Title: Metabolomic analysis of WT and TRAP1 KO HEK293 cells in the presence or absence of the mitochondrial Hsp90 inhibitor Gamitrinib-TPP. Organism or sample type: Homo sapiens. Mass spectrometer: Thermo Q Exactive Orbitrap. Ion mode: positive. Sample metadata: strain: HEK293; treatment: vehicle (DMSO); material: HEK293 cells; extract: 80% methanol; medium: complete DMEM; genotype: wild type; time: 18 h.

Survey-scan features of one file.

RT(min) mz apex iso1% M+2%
10.48 113.046 2.7e4 - -
10.48 127.061 2.4e4 - -
10.48 158.118 2.3e4 - -
10.50 507.053 1.0e5 - -
10.50 189.123 7.6e4 - -
10.50 234.054 7.2e4 - -
10.50 131.162 5.5e4 - -
10.50 152.071 5.3e4 - -
10.50 257.023 5.0e4 - -
10.50 144.102 4.7e4 - -
10.50 408.074 4.4e4 - -
10.50 228.196 3.7e4 - -
10.50 237.196 3.6e4 - -
10.50 259.025 3.6e4 - -
10.50 554.129 3.6e4 - -
10.50 171.981 3.6e4 - -
10.50 147.169 3.5e4 - -
10.50 529.035 3.2e4 - -
10.50 172.097 3.0e4 - -
10.50 244.190 2.7e4 - -
10.50 172.152 2.7e4 - -
10.50 230.122 2.6e4 - -
10.50 145.133 2.6e4 - -
10.50 170.989 2.6e4 - -
10.50 367.164 2.3e4 - -
10.50 120.081 2.0e4 - -
10.52 365.203 1.0e5 - -
10.52 96.044 8.0e4 - -
10.52 389.276 6.3e4 - -
10.52 495.109 6.2e4 - -
10.52 451.096 5.5e4 - -
10.52 360.055 5.4e4 - -
10.52 779.063 4.8e4 - -
10.52 213.142 4.8e4 - -
10.52 588.994 4.7e4 - -
10.52 457.971 4.6e4 - -
10.52 188.176 4.0e4 - -
10.52 169.134 3.5e4 - -
10.52 110.060 3.2e4 - -
10.52 373.322 2.5e4 - -
10.52 286.151 2.3e4 - -
10.54 485.071 1.5e5 - -
10.54 130.086 1.4e5 - -
10.54 103.087 1.3e5 - -
10.54 304.161 8.7e4 - -
10.54 108.011 7.7e4 - -
10.54 610.086 7.0e4 - -
10.54 246.022 4.1e4 - -
10.54 576.111 4.0e4 - -
10.54 759.078 3.7e4 - -
10.54 861.002 3.6e4 - -
10.56 126.018 2.3e5 - -
10.56 308.091 1.5e5 - -
10.56 567.012 1.3e5 - -
10.56 188.004 1.3e5 - -
10.56 279.046 1.1e5 - -
10.56 596.546 8.4e4 - -
10.56 659.053 8.3e4 - -
10.56 189.087 8.0e4 - -
10.56 435.989 7.5e4 - -
10.56 236.113 7.3e4 - -
10.56 158.096 7.1e4 - -
10.56 190.107 6.9e4 - -
10.56 111.026 6.8e4 - -
10.56 151.096 6.8e4 - -
10.56 539.021 6.7e4 - -
10.56 237.037 3.1e4 - -
10.58 246.097 2.7e5 - -
10.58 273.018 2.7e5 - -
10.58 163.978 2.6e5 - -
10.58 295.000 2.5e5 - -
10.58 316.982 2.4e5 - -
10.58 545.030 2.1e5 - -
10.58 670.044 1.7e5 - -
10.58 501.066 1.4e5 - -
10.58 216.086 1.3e5 - -
10.58 239.139 1.2e5 - -
10.58 128.107 1.1e5 - -
10.58 757.081 1.1e5 - -
10.58 626.080 1.1e5 - -
10.58 215.070 1.1e5 - -
10.58 230.044 1.1e5 - -
10.58 150.000 1.0e5 - -
10.58 400.028 1.0e5 - -
10.58 386.092 9.2e4 - -
10.58 184.073 8.8e4 - -
10.58 144.065 8.7e4 - -
10.58 196.064 8.5e4 - -
10.58 194.085 7.8e4 - -
10.58 518.092 7.7e4 - -
10.58 218.102 7.0e4 - -
10.58 321.077 4.7e4 - -
10.60 189.030 2.6e5 - -
10.60 211.012 2.1e5 - -
10.60 214.091 1.7e5 - -
10.60 198.011 1.5e5 - -
10.60 648.062 1.5e5 - -
10.60 381.115 1.4e5 - -
10.60 585.555 9.6e4 - -
10.60 70.528 4.5e4 - -
